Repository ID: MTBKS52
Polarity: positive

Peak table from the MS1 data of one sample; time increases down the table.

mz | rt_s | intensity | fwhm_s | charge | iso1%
564.555 | 991 | 3.1e1 | 5 | - | -
538.532 | 991 | 2.6e1 | 7 | - | -
629.568 | 991 | 2.0e1 | 4 | - | -
656.607 | 991 | 1.8e1 | 4 | - | -
658.622 | 991 | 1.7e1 | 3 | - | -
635.625 | 991 | 1.1e1 | 4 | - | -
612.554 | 991 | 1.1e1 | 2 | - | -
509.490 | 991 | 1.1e1 | 4 | - | -
540.556 | 992 | 2.1e1 | 4 | - | -
399.315 | 992 | 1.7e1 | 7 | - | -
700.676 | 992 | 1.5e1 | 6 | - | -
632.606 | 992 | 2.8e1 | 5 | - | -
619.598 | 992 | 1.9e1 | 5 | - | -
616.571 | 993 | 2.5e1 | 4 | - | -
646.625 | 993 | 2.2e1 | 3 | - | -
284.302 | 993 | 8.1e0 | 3 | - | -
576.537 | 993 | 3.1e1 | 6 | - | -
666.676 | 993 | 1.8e1 | 6 | - | -
587.533 | 993 | 1.3e1 | 8 | - | -
546.493 | 993 | 1.1e1 | 5 | - | -
550.543 | 994 | 3.5e1 | 6 | - | -
568.570 | 994 | 3.2e1 | 6 | - | -
604.569 | 994 | 2.8e1 | 4 | - | -
595.610 | 994 | 2.2e1 | 3 | - | -
186.990 | 994 | 1.1e1 | 5 | - | -
124.089 | 994 | 1.0e1 | 5 | - | -
740.683 | 994 | 7.1e0 | 3 | - | -
536.519 | 995 | 2.3e1 | 5 | - | -
527.413 | 995 | 8.1e0 | 3 | - | -
592.565 | 995 | 3.2e1 | 5 | - | -
632.619 | 995 | 2.8e1 | 11 | - | -
618.587 | 995 | 2.8e1 | 3 | - | -
567.572 | 995 | 2.1e1 | 12 | - | -
609.604 | 995 | 2.0e1 | 3 | - | -
524.517 | 995 | 2.0e1 | 5 | - | -
217.103 | 995 | 1.9e1 | 3 | - | -
663.654 | 995 | 1.8e1 | 5 | - | -
223.984 | 995 | 7.1e0 | 4 | - | -
170.100 | 996 | 1.7e1 | 5 | - | -
512.518 | 996 | 1.7e1 | 5 | - | -
594.589 | 996 | 3.4e1 | 4 | - | -
112.522 | 996 | 5.1e0 | 4 | - | -
606.591 | 997 | 3.4e1 | 10 | - | -
182.193 | 997 | 3.2e1 | 13 | - | -
634.614 | 997 | 2.7e1 | 5 | - | -
630.591 | 997 | 2.4e1 | 4 | - | -
629.572 | 997 | 1.5e1 | 5 | - | -
158.971 | 997 | 4.9e0 | 5 | - | -
620.609 | 997 | 3.1e1 | 7 | - | -
103.961 | 997 | 2.4e1 | 4 | - | -
624.644 | 997 | 2.1e1 | 4 | - | -
611.184 | 997 | 1.3e1 | 4 | - | -
690.693 | 997 | 1.2e1 | 4 | - | -
399.311 | 997 | 1.1e1 | 3 | - | -
265.962 | 997 | 1.0e1 | 4 | - | -
702.543 | 997 | 5.1e0 | 5 | - | -
604.585 | 998 | 3.4e1 | 8 | - | -
647.623 | 998 | 1.2e1 | 5 | - | -
596.610 | 998 | 3.1e1 | 9 | - | -
628.585 | 998 | 1.8e1 | 8 | - | -
710.649 | 998 | 1.2e1 | 3 | - | -
612.629 | 999 | 1.0e1 | 5 | - | -
480.437 | 999 | 1.0e1 | 3 | - | -
124.086 | 999 | 1.5e1 | 4 | - | -
522.489 | 999 | 1.5e1 | 3 | - | -
355.290 | 999 | 1.0e1 | 7 | - | -
712.668 | 999 | 8.1e0 | 6 | - | -
518.478 | 1000 | 7.1e0 | 6 | - | -
616.573 | 1001 | 2.4e1 | 7 | - | -
487.364 | 1001 | 1.7e1 | 5 | - | -
578.572 | 1001 | 2.8e1 | 6 | - | -
600.549 | 1001 | 1.9e1 | 7 | - | -
100.512 | 1001 | 1.2e1 | 4 | - | -
531.378 | 1002 | 1.4e1 | 5 | - | -
603.551 | 1002 | 1.7e1 | 5 | - | -
676.665 | 1003 | 1.9e1 | 5 | - | -
591.560 | 1003 | 1.7e1 | 4 | - | -
512.512 | 1003 | 1.6e1 | 5 | - | -
443.327 | 1003 | 1.2e1 | 4 | - | -
566.555 | 1004 | 3.6e1 | 9 | - | -
522.506 | 1004 | 1.8e1 | 3 | - | -
570.601 | 1004 | 1.6e1 | 5 | - | -
102.073 | 1004 | 8.1e0 | 5 | - | -
636.656 | 1004 | 3.2e1 | 4 | - | -
568.592 | 1004 | 2.9e1 | 5 | - | -
679.552 | 1004 | 1.1e1 | 3 | - | -
173.081 | 1004 | 9.1e0 | 8 | - | -
526.420 | 1004 | 8.1e0 | 5 | - | -
576.538 | 1005 | 3.3e1 | 6 | - | -
158.965 | 1005 | 9.1e0 | 2 | - | -
365.892 | 1005 | 6.1e0 | 4 | - | -
546.493 | 1005 | 1.3e1 | 7 | - | -
157.080 | 1005 | 9.4e0 | 4 | - | -
718.692 | 1005 | 8.1e0 | 3 | - | -
464.404 | 1005 | 5.5e0 | 5 | - | -
579.556 | 1006 | 2.2e1 | 7 | - | -
630.591 | 1006 | 1.9e1 | 3 | - | -
567.552 | 1006 | 1.7e1 | 4 | - | -
666.602 | 1006 | 6.8e0 | 5 | - | -
684.638 | 1006 | 1.7e1 | 5 | - | -
250.182 | 1006 | 1.2e1 | 2 | - | -
596.596 | 1007 | 3.2e1 | 2 | - | -
608.599 | 1007 | 3.0e1 | 3 | - | -
217.114 | 1007 | 2.2e1 | 4 | - | -
536.522 | 1007 | 2.0e1 | 3 | - | -
600.538 | 1007 | 1.9e1 | 4 | - | -
355.282 | 1007 | 1.2e1 | 3 | - | -
392.288 | 1007 | 2.7e1 | 6 | - | -
149.026 | 1007 | 2.3e1 | 5 | - | -
540.169 | 1007 | 1.8e1 | 4 | - | -
443.341 | 1007 | 1.7e1 | 3 | - | -
603.563 | 1007 | 1.6e1 | 4 | - | -
147.934 | 1007 | 1.2e1 | 4 | - | -
604.590 | 1008 | 3.1e1 | 6 | - | -
526.537 | 1008 | 2.2e1 | 3 | - | -
551.197 | 1008 | 2.2e1 | 3 | - | -
631.581 | 1008 | 1.7e1 | 3 | - | -
656.601 | 1008 | 1.5e1 | 4 | - | -
544.127 | 1008 | 1.2e1 | 6 | - | -
646.621 | 1008 | 3.0e1 | 6 | - | -
537.514 | 1008 | 2.0e1 | 3 | - | -
545.488 | 1008 | 1.1e1 | 5 | - | -
552.542 | 1009 | 3.4e1 | 5 | - | -
564.552 | 1009 | 2.7e1 | 3 | - | -
533.494 | 1009 | 1.2e1 | 5 | - | -
641.575 | 1009 | 7.7e0 | 4 | - | -
690.690 | 1009 | 1.9e1 | 7 | - | -
215.127 | 1009 | 1.8e1 | 7 | - | -
617.569 | 1009 | 1.6e1 | 4 | - | -
304.973 | 1009 | 8.1e0 | 4 | - | -
610.621 | 1010 | 2.5e1 | 8 | - | -
581.588 | 1010 | 2.0e1 | 4 | - | -
443.334 | 1010 | 1.7e1 | 4 | - | -
559.502 | 1010 | 1.5e1 | 5 | - | -
436.347 | 1010 | 1.4e1 | 5 | - | -
612.544 | 1010 | 1.2e1 | 5 | - | -
643.600 | 1010 | 8.6e0 | 4 | - | -
721.553 | 1010 | 8.1e0 | 4 | - | -
719.691 | 1010 | 8.1e0 | 4 | - | -
604.581 | 1010 | 3.0e1 | 4 | - | -
414.280 | 1010 | 2.8e1 | 5 | - | -
553.546 | 1010 | 1.3e1 | 5 | - | -
129.990 | 1010 | 1.2e1 | 6 | - | -
575.520 | 1011 | 2.3e1 | 6 | - | -
588.542 | 1011 | 2.1e1 | 5 | - | -
603.548 | 1011 | 1.7e1 | 3 | - | -
512.513 | 1011 | 1.5e1 | 4 | - | -
565.565 | 1011 | 1.5e1 | 3 | - | -
406.325 | 1011 | 1.5e1 | 5 | - | -
158.969 | 1011 | 1.0e1 | 6 | - | -
544.490 | 1011 | 6.1e0 | 2 | - | -
229.140 | 1011 | 1.6e1 | 4 | - | -
585.508 | 1011 | 1.1e1 | 5 | - | -
692.684 | 1012 | 2.9e1 | 6 | - | -
574.538 | 1012 | 1.8e1 | 9 | - | -
257.131 | 1012 | 1.2e1 | 4 | - | -
578.559 | 1012 | 3.2e1 | 4 | - | -
634.627 | 1012 | 3.2e1 | 5 | - | -
538.529 | 1012 | 2.6e1 | 10 | - | -
607.584 | 1012 | 2.4e1 | 6 | - | -
536.521 | 1012 | 2.2e1 | 4 | - | -
157.086 | 1012 | 1.0e1 | 8 | - | -
552.564 | 1013 | 3.4e1 | 6 | - | -
624.638 | 1013 | 2.7e1 | 6 | - | -
593.588 | 1013 | 2.2e1 | 3 | - | -
548.519 | 1013 | 2.1e1 | 8 | - | -
170.096 | 1013 | 1.2e1 | 12 | - | -
112.019 | 1013 | 1.1e1 | 5 | - | -
645.587 | 1013 | 1.5e1 | 3 | - | -
691.690 | 1013 | 1.3e1 | 5 | - | -
157.083 | 1013 | 9.4e0 | 6 | - | -
173.081 | 1013 | 8.1e0 | 3 | - | -
591.566 | 1014 | 2.5e1 | 4 | - | -
619.592 | 1014 | 2.0e1 | 5 | - | -
601.527 | 1014 | 1.8e1 | 5 | - | -
506.473 | 1014 | 1.5e1 | 4 | - | -
217.111 | 1014 | 2.2e1 | 7 | - | -
215.125 | 1014 | 2.1e1 | 8 | - | -
656.604 | 1014 | 1.5e1 | 7 | - | -
595.605 | 1015 | 2.4e1 | 7 | - | -
102.092 | 1015 | 1.6e1 | 5 | - | -
575.532 | 1015 | 1.6e1 | 3 | - | -
539.540 | 1015 | 1.2e1 | 4 | - | -
699.651 | 1015 | 7.1e0 | 4 | - | -
273.166 | 1015 | 2.9e1 | 4 | - | -
414.271 | 1015 | 2.8e1 | 5 | - | -
588.528 | 1015 | 2.3e1 | 6 | - | -
522.507 | 1015 | 1.9e1 | 5 | - | -
531.399 | 1015 | 1.3e1 | 4 | - | -
634.633 | 1016 | 3.5e1 | 6 | - | -
568.587 | 1016 | 2.7e1 | 3 | - | -
553.544 | 1016 | 2.1e1 | 5 | - | -
526.526 | 1016 | 1.6e1 | 4 | - | -
112.095 | 1016 | 1.0e1 | 6 | - | -
494.463 | 1016 | 9.1e0 | 5 | - | -
608.607 | 1016 | 3.0e1 | 4 | - | -
103.958 | 1016 | 2.7e1 | 31 | - | -
602.560 | 1016 | 2.4e1 | 5 | - | -
591.556 | 1016 | 2.3e1 | 5 | - | -
728.682 | 1016 | 1.0e1 | 4 | - | -
147.933 | 1016 | 1.0e1 | 3 | - | -
564.546 | 1017 | 2.7e1 | 6 | - | -
399.311 | 1017 | 1.8e1 | 8 | - | -
715.203 | 1017 | 8.1e0 | 4 | - | -
646.623 | 1017 | 2.3e1 | 7 | - | -
524.523 | 1017 | 2.0e1 | 5 | - | -
657.575 | 1017 | 9.1e0 | 4 | - | -
139.992 | 1017 | 8.1e0 | 4 | - | -
537.527 | 1018 | 2.1e1 | 5 | - | -
717.204 | 1018 | 6.1e0 | 3 | - | -
620.617 | 1018 | 3.1e1 | 4 | - | -
590.562 | 1018 | 2.9e1 | 4 | - | -
672.642 | 1019 | 1.5e1 | 5 | - | -
571.486 | 1019 | 1.3e1 | 4 | - | -
684.641 | 1019 | 1.6e1 | 7 | - | -
636.650 | 1020 | 3.3e1 | 6 | - | -
644.610 | 1020 | 2.2e1 | 5 | - | -
198.190 | 1020 | 1.4e1 | 3 | - | -
585.512 | 1020 | 1.4e1 | 4 | - | -
268.266 | 1020 | 1.4e1 | 2 | - | -
522.501 | 1020 | 1.3e1 | 4 | - | -
484.484 | 1020 | 1.2e1 | 5 | - | -
532.497 | 1020 | 9.8e0 | 4 | - | -
496.494 | 1021 | 1.3e1 | 6 | - | -
593.587 | 1021 | 2.2e1 | 4 | - | -
393.310 | 1021 | 1.8e1 | 4 | - | -
614.534 | 1022 | 3.2e1 | 3 | - | -
536.523 | 1022 | 2.3e1 | 4 | - | -
718.694 | 1022 | 1.9e1 | 5 | - | -
112.021 | 1022 | 1.0e1 | 8 | - | -
618.604 | 1023 | 3.3e1 | 4 | - | -
596.601 | 1023 | 3.2e1 | 4 | - | -
611.631 | 1023 | 2.0e1 | 2 | - | -
124.088 | 1023 | 1.7e1 | 4 | - | -
699.612 | 1023 | 1.4e1 | 3 | - | -
646.637 | 1023 | 2.9e1 | 5 | - | -
102.091 | 1023 | 1.4e1 | 4 | - | -
550.536 | 1024 | 3.2e1 | 10 | - | -
129.991 | 1024 | 1.8e1 | 4 | - | -
596.610 | 1024 | 3.6e1 | 5 | - | -
680.700 | 1024 | 1.9e1 | 3 | - | -
576.542 | 1025 | 3.2e1 | 6 | - | -
368.394 | 1025 | 2.4e1 | 5 | - | -
581.579 | 1025 | 2.3e1 | 6 | - | -
698.677 | 1025 | 1.5e1 | 3 | - | -
665.660 | 1025 | 1.4e1 | 6 | - | -
492.441 | 1025 | 1.3e1 | 2 | - | -
652.662 | 1025 | 2.1e1 | 5 | - | -
553.555 | 1025 | 2.1e1 | 9 | - | -
598.482 | 1025 | 1.3e1 | 4 | - | -
170.098 | 1025 | 1.2e1 | 8 | - | -
543.444 | 1025 | 1.0e1 | 4 | - | -
490.445 | 1025 | 8.1e0 | 6 | - | -
531.390 | 1026 | 3.0e1 | 6 | - | -
626.596 | 1026 | 2.7e1 | 4 | - | -
658.626 | 1026 | 2.7e1 | 10 | - | -
617.564 | 1026 | 2.6e1 | 6 | - | -
340.352 | 1026 | 2.4e1 | 5 | - | -
519.460 | 1026 | 1.0e1 | 6 | - | -
532.484 | 1026 | 2.2e1 | 6 | - | -
589.535 | 1026 | 2.1e1 | 5 | - | -
541.567 | 1026 | 1.6e1 | 3 | - | -
691.666 | 1026 | 1.6e1 | 5 | - | -
716.703 | 1026 | 1.4e1 | 6 | - | -
488.393 | 1026 | 1.2e1 | 6 | - | -
182.193 | 1027 | 3.2e1 | 21 | - | -
536.515 | 1027 | 3.0e1 | 11 | - | -
565.547 | 1027 | 2.4e1 | 4 | - | -
743.519 | 1027 | 2.4e1 | 3 | - | -
635.629 | 1027 | 2.3e1 | 4 | - | -
496.476 | 1027 | 2.3e1 | 4 | - | -
737.550 | 1027 | 1.9e1 | 5 | - | -
753.532 | 1027 | 1.5e1 | 5 | - | -
124.091 | 1027 | 1.2e1 | 4 | - | -
504.458 | 1027 | 9.1e0 | 9 | - | -
610.630 | 1027 | 2.7e1 | 5 | - | -
607.591 | 1027 | 2.7e1 | 5 | - | -
518.475 | 1027 | 1.2e1 | 3 | - | -
414.274 | 1027 | 1.1e1 | 4 | - | -
570.475 | 1028 | 2.1e1 | 4 | - | -
559.503 | 1028 | 1.7e1 | 5 | - | -
503.434 | 1028 | 8.1e0 | 5 | - | -
562.522 | 1028 | 3.0e1 | 7 | - | -
601.537 | 1028 | 2.7e1 | 5 | - | -
226.957 | 1028 | 2.4e1 | 5 | - | -
355.284 | 1028 | 2.3e1 | 5 | - | -
628.560 | 1028 | 2.0e1 | 6 | - | -
443.335 | 1029 | 3.4e1 | 5 | - | -
619.596 | 1029 | 2.9e1 | 8 | - | -
638.652 | 1029 | 2.7e1 | 3 | - | -
560.514 | 1029 | 2.4e1 | 10 | - | -
655.590 | 1029 | 1.3e1 | 6 | - | -
190.901 | 1029 | 4.8e0 | 4 | - | -
595.596 | 1029 | 3.5e1 | 7 | - | -
271.154 | 1029 | 6.1e0 | 4 | - | -
441.302 | 1030 | 3.1e1 | 3 | - | -
674.665 | 1030 | 2.9e1 | 3 | - | -
579.562 | 1030 | 2.8e1 | 6 | - | -
547.495 | 1030 | 2.3e1 | 3 | - | -
629.564 | 1030 | 2.0e1 | 10 | - | -
484.490 | 1030 | 1.4e1 | 7 | - | -
682.693 | 1030 | 1.4e1 | 5 | - | -
734.729 | 1030 | 1.3e1 | 7 | - | -
541.550 | 1030 | 1.3e1 | 3 | - | -
257.141 | 1030 | 1.2e1 | 6 | - | -
497.488 | 1030 | 1.1e1 | 4 | - | -
149.935 | 1030 | 9.1e0 | 6 | - | -
623.633 | 1030 | 2.5e1 | 9 | - | -
718.711 | 1030 | 1.9e1 | 3 | - | -
129.986 | 1030 | 1.8e1 | 4 | - | -
621.617 | 1031 | 3.0e1 | 12 | - | -
644.610 | 1031 | 2.8e1 | 4 | - | -
698.215 | 1031 | 2.2e1 | 6 | - | -
496.486 | 1031 | 1.7e1 | 4 | - | -
714.684 | 1031 | 1.6e1 | 6 | - | -
581.588 | 1031 | 3.3e1 | 7 | - | -
652.665 | 1031 | 3.1e1 | 6 | - | -
182.195 | 1031 | 2.9e1 | 3 | - | -
512.513 | 1031 | 2.2e1 | 4 | - | -
593.572 | 1031 | 2.0e1 | 4 | - | -
716.682 | 1031 | 1.8e1 | 9 | - | -
500.514 | 1031 | 1.0e1 | 3 | - | -
603.549 | 1032 | 3.1e1 | 6 | - | -
524.509 | 1032 | 2.9e1 | 13 | - | -
645.604 | 1032 | 2.3e1 | 7 | - | -
522.505 | 1032 | 2.2e1 | 4 | - | -
640.670 | 1032 | 1.6e1 | 5 | - | -
641.578 | 1032 | 1.4e1 | 5 | - | -
701.697 | 1032 | 1.2e1 | 4 | - | -
720.744 | 1032 | 1.0e1 | 6 | - | -
443.330 | 1032 | 2.6e1 | 4 | - | -
656.598 | 1032 | 2.2e1 | 4 | - | -
548.523 | 1033 | 3.4e1 | 6 | - | -
660.640 | 1033 | 3.3e1 | 5 | - | -
630.599 | 1033 | 3.1e1 | 12 | - | -
674.642 | 1033 | 2.5e1 | 3 | - | -
549.514 | 1033 | 2.1e1 | 7 | - | -
686.454 | 1033 | 1.1e1 | 4 | - | -
124.086 | 1033 | 9.4e0 | 5 | - | -
413.263 | 1033 | 3.4e1 | 3 | - | -
550.539 | 1033 | 3.4e1 | 6 | - | -
589.540 | 1033 | 2.8e1 | 7 | - | -
688.654 | 1033 | 2.6e1 | 4 | - | -
687.654 | 1033 | 1.8e1 | 5 | - | -
698.674 | 1033 | 1.5e1 | 4 | - | -
662.665 | 1034 | 3.3e1 | 8 | - | -
565.544 | 1034 | 3.1e1 | 8 | - | -
619.441 | 1034 | 2.4e1 | 9 | - | -
567.565 | 1034 | 2.0e1 | 4 | - | -
523.492 | 1034 | 1.9e1 | 5 | - | -
492.454 | 1034 | 1.3e1 | 4 | - | -
486.485 | 1034 | 5.1e0 | 4 | - | -
646.625 | 1035 | 3.1e1 | 7 | - | -
534.501 | 1035 | 3.0e1 | 4 | - | -
226.955 | 1035 | 2.8e1 | 11 | - | -
487.366 | 1035 | 2.7e1 | 7 | - | -
702.690 | 1035 | 2.4e1 | 6 | - | -
158.969 | 1035 | 2.2e1 | 7 | - | -
561.522 | 1035 | 1.9e1 | 12 | - | -
147.933 | 1035 | 1.6e1 | 5 | - | -
547.504 | 1035 | 1.8e1 | 6 | - | -
525.510 | 1035 | 1.5e1 | 6 | - | -
573.525 | 1035 | 1.5e1 | 6 | - | -
111.016 | 1035 | 8.1e0 | 3 | - | -
588.551 | 1036 | 3.5e1 | 7 | - | -
603.557 | 1036 | 2.5e1 | 6 | - | -
708.526 | 1036 | 1.6e1 | 4 | - | -
521.474 | 1036 | 1.5e1 | 3 | - | -
170.101 | 1036 | 1.2e1 | 4 | - | -
408.363 | 1036 | 1.0e1 | 4 | - | -
656.611 | 1036 | 2.2e1 | 4 | - | -
575.520 | 1036 | 2.2e1 | 4 | - | -
663.455 | 1036 | 2.0e1 | 4 | - | -
494.476 | 1036 | 1.3e1 | 4 | - | -
709.547 | 1036 | 1.2e1 | 4 | - | -
691.475 | 1036 | 8.1e0 | 3 | - | -
629.578 | 1037 | 2.0e1 | 6 | - | -
570.594 | 1037 | 1.8e1 | 5 | - | -
684.645 | 1037 | 1.7e1 | 9 | - | -
463.396 | 1037 | 8.1e0 | 5 | - | -
522.506 | 1037 | 2.7e1 | 10 | - | -
558.512 | 1037 | 1.8e1 | 5 | - | -
572.501 | 1037 | 1.6e1 | 3 | - | -
229.135 | 1037 | 1.1e1 | 3 | - | -
577.547 | 1038 | 2.5e1 | 6 | - | -
539.524 | 1038 | 2.0e1 | 5 | - | -
556.586 | 1038 | 1.4e1 | 8 | - | -
619.599 | 1038 | 2.8e1 | 4 | - | -
601.532 | 1039 | 2.4e1 | 7 | - | -
560.526 | 1039 | 2.2e1 | 3 | - | -
621.619 | 1039 | 2.1e1 | 4 | - | -
532.484 | 1039 | 2.0e1 | 4 | - | -
583.602 | 1039 | 1.6e1 | 5 | - | -
698.650 | 1039 | 1.4e1 | 6 | - | -
149.941 | 1039 | 1.0e1 | 5 | - | -
674.655 | 1039 | 2.9e1 | 5 | - | -
609.622 | 1039 | 2.7e1 | 4 | - | -
215.131 | 1039 | 2.5e1 | 10 | - | -
525.522 | 1039 | 1.7e1 | 8 | - | -
661.647 | 1039 | 1.6e1 | 4 | - | -
